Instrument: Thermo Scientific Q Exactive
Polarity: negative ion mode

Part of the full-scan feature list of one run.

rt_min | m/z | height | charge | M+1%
14.01 | 598.954 | 5.9e5 | - | -
14.01 | 120.016 | 5.7e5 | - | -
14.01 | 540.911 | 4.3e5 | - | -
14.01 | 276.940 | 3.5e5 | - | -
14.01 | 120.020 | 3.3e5 | - | -
14.01 | 428.058 | 2.4e5 | - | -
14.01 | 265.074 | 2.2e5 | - | -
14.01 | 98.964 | 2.1e5 | - | -
14.01 | 196.994 | 1.9e5 | - | -
14.01 | 341.108 | 1.9e5 | - | -
14.01 | 494.875 | 1.8e5 | - | -
14.01 | 518.948 | 1.8e5 | - | -
14.01 | 79.957 | 1.8e5 | - | -
14.01 | 176.983 | 1.4e5 | - | -
14.01 | 215.015 | 1.4e5 | - | -
14.01 | 306.981 | 1.4e5 | - | -
14.01 | 267.090 | 1.3e5 | - | -
14.04 | 524.937 | 7.8e5 | - | -
14.04 | 200.054 | 7.6e5 | - | -
14.04 | 140.960 | 7.3e5 | - | -
14.04 | 328.058 | 6.7e5 | - | -
14.04 | 442.934 | 6.0e5 | - | -
14.04 | 540.969 | 5.3e5 | - | -
14.04 | 544.930 | 4.0e5 | - | -
14.04 | 704.917 | 3.9e5 | - | -
14.04 | 622.915 | 3.7e5 | - | -
14.04 | 478.901 | 3.5e5 | - | -
14.04 | 227.064 | 3.4e5 | - | -
14.04 | 584.958 | 3.3e5 | - | -
14.04 | 786.920 | 3.2e5 | - | -
14.04 | 118.942 | 3.1e5 | - | -
14.04 | 260.966 | 3.1e5 | - | -
14.04 | 338.914 | 2.7e5 | - | -
14.04 | 168.027 | 2.6e5 | - | -
14.04 | 685.006 | 2.4e5 | - | -
14.04 | 842.080 | 2.4e5 | - | -
14.04 | 97.959 | 2.2e5 | - | -
14.04 | 466.953 | 2.0e5 | - | -
14.04 | 253.009 | 2.0e5 | - | -
14.04 | 778.932 | 1.4e5 | - | -
14.06 | 300.049 | 9.6e5 | - | -
14.06 | 606.940 | 8.3e5 | - | -
14.06 | 142.996 | 8.3e5 | - | -
14.06 | 688.944 | 7.4e5 | - | -
14.06 | 354.061 | 6.0e5 | - | -
14.06 | 462.928 | 5.9e5 | - | -
14.06 | 122.022 | 5.6e5 | - | -
14.06 | 680.956 | 5.4e5 | - | -
14.06 | 252.486 | 5.1e5 | - | -
14.06 | 156.028 | 4.0e5 | - | -
14.06 | 82.003 | 3.9e5 | - | -
14.06 | 236.015 | 3.8e5 | - | -
14.06 | 398.025 | 3.8e5 | - | -
14.06 | 350.044 | 3.4e5 | - | -
14.06 | 382.052 | 3.3e5 | - | -
14.06 | 410.061 | 3.2e5 | - | -
14.06 | 540.052 | 3.1e5 | - | -
14.06 | 432.045 | 2.8e5 | - | -
14.06 | 603.002 | 2.8e5 | - | -
14.06 | 322.940 | 2.8e5 | - | -
14.06 | 626.934 | 2.7e5 | - | -
14.06 | 548.956 | 2.3e5 | - | -
14.06 | 296.952 | 2.0e5 | - | -
14.06 | 241.011 | 1.9e5 | - | -
14.06 | 202.940 | 1.7e5 | - | -
14.06 | 214.033 | 1.6e5 | - | -
14.08 | 323.028 | 9.0e5 | - | -
14.08 | 669.031 | 8.3e5 | - | -
14.08 | 826.106 | 7.5e5 | 1 | 32
14.08 | 446.954 | 6.9e5 | - | -
14.08 | 770.946 | 5.1e5 | - | -
14.08 | 691.015 | 5.0e5 | - | -
14.08 | 376.043 | 4.9e5 | - | -
14.08 | 568.985 | 4.4e5 | - | -
14.08 | 528.957 | 3.9e5 | - | -
14.08 | 591.970 | 3.2e5 | - | -
14.08 | 610.960 | 3.1e5 | - | -
14.08 | 630.959 | 3.0e5 | - | -
14.08 | 788.990 | 2.5e5 | - | -
14.08 | 486.982 | 1.9e5 | - | -
14.08 | 650.985 | 1.8e5 | - | -
14.10 | 338.066 | 4.8e5 | - | -
14.10 | 908.109 | 4.3e5 | - | -
14.10 | 268.041 | 3.5e5 | - | -
14.10 | 236.999 | 2.9e5 | - | -
14.10 | 712.962 | 2.8e5 | - | -
14.10 | 405.031 | 2.8e5 | - | -
14.10 | 250.030 | 2.7e5 | - | -
14.10 | 773.017 | 2.3e5 | - | -
14.10 | 318.068 | 2.0e5 | - | -
14.10 | 125.024 | 1.9e5 | - | -
14.12 | 530.006 | 9.3e5 | - | -
14.12 | 161.045 | 8.1e5 | - | -
14.12 | 337.082 | 5.3e5 | - | -
14.12 | 360.048 | 4.4e5 | - | -
14.12 | 359.064 | 4.0e5 | - | -
14.12 | 364.978 | 3.8e5 | - | -
14.12 | 762.960 | 3.4e5 | - | -
14.12 | 368.976 | 3.2e5 | - | -
14.12 | 382.030 | 3.0e5 | - | -
